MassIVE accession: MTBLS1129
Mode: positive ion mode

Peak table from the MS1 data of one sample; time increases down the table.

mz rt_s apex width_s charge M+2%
382.790 638 3.2e3 2 - -
88.510 638 3.0e3 12 - -
231.907 639 8.4e3 7 - -
262.915 639 5.7e3 3 - -
293.854 639 4.8e3 5 - -
90.009 639 4.7e3 2 - -
378.815 639 3.3e3 5 - -
305.905 639 3.3e3 9 - -
277.860 639 3.2e3 4 - -
68.994 639 1.4e4 17 - -
272.933 639 1.0e4 7 - -
282.907 639 4.4e3 3 - -
199.977 639 3.6e3 2 - -
258.887 639 1.5e4 30 - -
272.936 639 1.1e4 5 - -
149.956 639 1.0e4 8 - -
234.999 639 3.3e3 2 - -
99.986 639 3.3e3 5 - -
193.976 639 2.9e3 2 - -
56.967 640 5.0e3 13 - -
126.960 640 1.1e4 4 - -
297.871 640 8.1e3 4 - -
217.955 640 3.6e3 5 - -
82.014 640 8.6e3 14 - -
129.953 640 7.9e3 41 - -
136.463 640 5.2e3 10 - -
127.458 640 3.6e3 9 - -
156.041 641 7.9e3 11 2 -
189.961 641 5.7e3 6 - -
73.532 641 5.5e3 10 - -
233.965 641 3.4e3 8 - -
176.555 641 4.3e3 34 - -
315.877 641 3.5e3 2 - -
392.814 641 1.5e4 8 1 -
237.910 641 7.0e3 8 - -
325.869 641 5.4e3 11 - -
123.040 642 1.8e4 16 - -
176.970 642 1.0e4 12 - -
257.979 642 4.5e3 5 - -
282.903 642 3.5e3 5 - -
240.968 642 3.5e3 6 - -
128.476 642 3.2e3 9 - -
297.872 642 9.8e3 9 - -
151.035 642 7.1e3 25 1 -
265.903 642 5.4e3 6 - -
89.941 642 5.3e3 13 - -
211.954 642 3.5e3 13 - -
236.939 642 1.1e4 22 - -
262.915 642 4.4e3 3 - -
290.945 642 3.0e3 22 - -
244.946 642 6.8e3 2 - -
185.115 642 5.1e3 7 - -
338.900 642 3.5e3 17 - -
171.992 643 1.9e4 19 - -
248.900 643 7.2e3 9 - -
256.954 643 3.8e3 4 - -
148.977 643 7.7e3 14 - -
168.024 643 4.8e3 14 - -
278.024 643 3.4e3 3 - -
203.917 643 3.2e3 13 - -
226.955 644 4.6e3 10 - -
218.151 644 5.3e3 4 1 -
223.987 644 3.6e3 4 - -
156.966 644 3.5e3 10 - -
278.027 646 3.2e3 5 - -
279.092 646 7.9e3 7 - -
303.876 646 3.0e3 8 - -
115.978 647 6.0e3 40 - -
340.881 647 3.2e3 10 - -
215.927 647 3.3e3 4 - -
322.871 647 3.3e3 18 - -
363.895 647 3.6e3 17 - -
302.928 648 7.6e3 17 - -
218.974 648 1.4e4 8 - -
261.898 648 5.2e3 9 - -
202.997 648 3.5e3 24 - -
215.924 648 3.2e3 4 - -
149.479 649 3.2e3 6 - -
193.931 649 3.1e3 3 - -
244.946 650 3.2e3 5 - -
236.070 650 4.5e3 4 - -
278.894 650 3.3e3 2 - -
318.898 651 9.8e3 22 1 -
175.535 651 3.8e3 26 - -
252.971 651 3.7e3 3 - -
126.956 652 9.5e3 34 - -
199.976 652 5.1e3 21 - -
166.470 652 5.1e3 23 - -
246.861 652 3.7e3 7 - -
90.009 652 3.3e3 3 - -
158.482 653 2.9e3 20 - -
276.895 653 1.1e4 13 - -
294.867 653 2.9e3 31 - -
155.991 653 5.7e3 12 - -
210.933 653 3.6e3 7 - -
157.462 653 3.1e3 4 - -
279.913 654 3.7e3 14 - -
231.901 654 3.3e3 3 - -
234.946 654 7.4e3 28 - -
259.892 655 9.7e3 4 - -
218.977 655 1.1e4 4 - -
145.955 655 5.9e3 9 - -
247.894 655 4.9e3 2 - -
275.888 655 4.1e3 3 - -
260.925 655 6.2e3 3 - -
157.465 655 3.3e3 21 - -
114.966 656 1.3e4 36 - -
248.900 656 6.3e3 4 - -
323.878 656 5.1e3 32 - -
114.074 656 1.8e4 22 - -
276.899 656 1.0e4 4 - -
336.907 656 4.6e3 22 - -
210.938 656 3.1e3 4 - -
111.972 657 1.4e4 10 - -
218.151 657 6.9e3 6 - -
252.968 657 4.1e3 10 - -
152.996 657 3.9e3 29 - -
334.871 657 7.8e3 21 - -
295.881 657 4.4e3 35 - -
246.864 657 3.9e3 3 - -
236.070 658 1.3e4 6 - -
218.974 658 1.0e4 13 - -
193.928 658 4.1e3 14 - -
184.986 658 3.6e3 3 - -
142.968 659 1.3e4 10 - -
347.815 659 4.1e3 3 - -
338.343 660 1.4e4 3 - -
198.939 660 1.3e4 2 - -
100.112 660 1.1e4 3 - -
77.038 660 1.0e4 2 - -
131.084 660 1.0e4 1 - -
350.831 660 8.8e3 2 - -
280.093 660 5.9e3 2 - -
229.140 660 5.3e3 3 - -
368.845 660 5.2e3 3 - -
192.940 660 3.6e3 3 - -
256.950 660 3.4e3 3 - -
200.995 660 1.3e4 30 - -
307.904 660 6.0e3 25 - -
247.891 660 4.8e3 13 - -
261.895 662 4.7e3 3 - -
247.894 663 4.5e3 3 - -
72.938 663 4.4e3 47 - -
145.956 664 5.4e3 15 - -
231.904 664 3.1e3 3 - -
272.933 665 3.5e3 2 - -
305.900 667 5.6e3 30 - -
216.086 667 3.1e3 5 - -
272.929 668 3.2e3 3 - -
273.955 669 1.1e4 3 - -
261.898 669 4.5e3 8 - -
355.039 670 4.6e3 16 - -
307.907 670 4.3e3 3 - -
155.975 671 4.8e3 3 - -
193.929 671 3.3e3 6 - -
232.930 671 4.4e3 5 - -
247.894 671 4.4e3 4 - -
261.895 671 4.2e3 4 - -
336.908 672 3.1e3 10 - -
274.961 672 2.8e3 3 - -
173.000 672 9.6e3 38 - -
355.038 673 4.1e3 5 - -
276.895 673 5.1e3 4 - -
261.898 673 4.5e3 6 - -
232.927 674 4.2e3 14 - -
146.975 674 4.0e3 20 - -
279.907 674 3.4e3 3 - -
255.010 674 2.9e3 2 - -
149.940 674 3.0e3 56 - -
218.974 675 5.8e3 3 - -
231.907 675 3.5e3 5 - -
155.979 675 4.5e3 5 - -
259.892 675 4.1e3 5 - -
171.993 676 6.3e3 21 - -
218.977 676 4.7e3 2 - -
247.891 676 4.4e3 8 - -
276.899 677 4.5e3 2 - -
279.907 677 3.9e3 6 - -
272.929 678 3.4e3 5 - -
273.955 678 1.2e4 3 - -
273.951 678 1.2e4 8 - -
232.927 679 4.4e3 3 - -
220.166 680 4.2e3 28 - -
248.897 680 3.7e3 3 - -
258.890 680 3.3e3 3 - -
355.040 681 3.8e3 13 - -
218.974 681 4.6e3 5 - -
260.922 681 4.0e3 6 - -
237.077 681 3.6e3 3 - -
255.010 682 3.0e3 7 - -
258.887 683 3.0e3 19 - -
232.927 683 4.6e3 3 - -
247.891 683 4.1e3 7 - -
261.898 683 3.7e3 2 - -
176.554 684 3.3e3 13 - -
276.895 684 3.8e3 5 - -
234.946 684 2.9e3 6 - -
237.074 685 3.9e3 2 - -
216.086 685 3.5e3 18 - -
232.930 685 5.1e3 7 - -
151.034 687 4.1e3 8 - -
247.894 687 3.6e3 3 - -
261.898 688 4.0e3 32 - -
290.945 688 5.2e3 24 - -
176.554 689 3.7e3 4 - -
198.938 690 1.6e4 1 - -
88.021 690 1.4e4 1 - -
220.873 690 1.3e4 3 - -
100.111 690 1.2e4 2 - -
350.833 690 1.1e4 2 - -
231.907 690 1.0e4 19 - -
368.844 690 7.3e3 3 - -
252.045 690 5.1e3 4 - -
192.939 690 3.6e3 2 - -
129.068 690 3.4e3 2 - -
216.950 690 3.3e3 4 - -
255.942 692 8.8e3 18 - -
357.078 693 2.9e3 32 - -
137.986 693 4.1e3 4 - -
126.990 693 3.9e3 21 - -
112.977 694 4.9e3 2 - -
220.166 694 3.9e3 8 - -
219.896 694 4.3e3 4 - -
290.945 695 5.6e3 7 - -
220.020 695 4.2e3 5 - -
255.006 696 3.1e3 2 - -
219.899 696 4.5e3 3 - -
146.974 696 3.4e3 10 - -
261.895 697 3.2e3 3 - -
156.040 697 5.8e3 36 - -
274.961 698 3.3e3 15 - -
241.983 699 3.0e3 3 - -
220.023 699 4.7e3 22 - -
171.992 699 4.5e3 24 - -
255.006 699 3.2e3 6 - -
260.922 699 3.5e3 6 - -
220.166 700 4.3e3 3 1 -
239.966 700 3.3e3 14 - -
216.086 700 3.0e3 4 - -
112.977 701 4.5e3 4 - -
220.020 701 4.7e3 3 - -
260.925 702 3.3e3 4 - -
230.889 703 8.2e3 6 - -
176.971 703 3.3e3 15 - -
112.956 703 4.3e3 3 - -
216.086 704 3.0e3 6 - -
260.922 704 3.0e3 7 - -
231.907 705 4.5e3 9 - -
272.936 705 4.0e3 4 - -
261.895 705 3.0e3 3 - -
218.974 705 3.6e3 4 - -
247.894 706 3.1e3 4 - -
279.910 707 4.0e3 8 - -
239.966 707 3.0e3 4 - -
307.904 708 3.2e3 11 - -
247.891 708 3.0e3 4 - -
255.010 709 2.9e3 3 - -
219.899 709 3.8e3 4 - -
218.974 710 4.2e3 3 - -
272.936 710 3.8e3 2 - -
145.005 710 3.6e3 2 - -
216.086 710 3.5e3 3 - -
357.077 711 3.1e3 13 - -
274.965 712 3.1e3 2 - -
219.896 712 3.8e3 3 - -
279.907 713 4.1e3 3 - -
279.910 713 3.6e3 6 - -
218.974 715 3.9e3 2 - -
241.976 715 3.2e3 3 - -
